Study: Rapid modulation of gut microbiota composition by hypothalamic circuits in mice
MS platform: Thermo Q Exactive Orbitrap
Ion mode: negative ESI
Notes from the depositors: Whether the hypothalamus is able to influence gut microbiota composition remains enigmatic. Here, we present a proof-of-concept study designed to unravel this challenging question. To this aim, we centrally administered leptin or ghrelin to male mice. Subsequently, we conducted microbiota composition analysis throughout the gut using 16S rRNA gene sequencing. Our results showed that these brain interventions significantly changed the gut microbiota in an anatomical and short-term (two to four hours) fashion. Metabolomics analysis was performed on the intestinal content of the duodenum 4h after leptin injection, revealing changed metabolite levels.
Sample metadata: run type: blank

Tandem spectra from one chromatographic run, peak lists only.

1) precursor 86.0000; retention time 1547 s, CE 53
86.0002; 100
71.1603; 26
67.8917; 28
66.9071; 25
59.3701; 21

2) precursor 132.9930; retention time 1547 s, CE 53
118.0530; 19
68.9957; 100
65.9331; 19

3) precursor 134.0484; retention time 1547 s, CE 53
134.0486; 100
107.0379; 35
91.9919; 27
84.9150; 21
66.9041; 20
58.0153; 21

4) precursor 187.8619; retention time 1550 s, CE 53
187.8620; 7
159.8800; 44
141.8695; 66
125.8747; 1
61.9883; 100

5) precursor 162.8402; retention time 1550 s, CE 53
162.8406; 100
80.0590; 3
61.9883; 30
61.5248; 3
55.5191; 3
50.1086; 2

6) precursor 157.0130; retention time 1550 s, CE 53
106.3071; 62
91.9925; 100
89.0254; 72
74.2623; 53
73.0051; 49
68.5512; 58

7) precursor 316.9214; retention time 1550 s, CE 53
299.9750; 9
175.9560; 7
109.0702; 8
61.9884; 100

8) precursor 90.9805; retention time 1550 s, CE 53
82.1317; 86
70.9778; 100
55.6880; 81
52.9572; 81

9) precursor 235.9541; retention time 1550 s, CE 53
65.0383; 9
61.9883; 100
59.9510; 9
59.0747; 9

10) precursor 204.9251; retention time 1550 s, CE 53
114.1358; 13
91.9920; 27
84.1007; 11
61.9885; 100

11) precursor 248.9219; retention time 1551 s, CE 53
106.6164; 38
105.4725; 41
99.9266; 100
91.9886; 52
89.4274; 41
71.2685; 36
65.4985; 35
64.2335; 39
63.8019; 35
63.1597; 38

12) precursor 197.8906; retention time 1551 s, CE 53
138.0163; 5
91.9889; 6
64.8998; 5
61.9884; 100
56.0620; 4
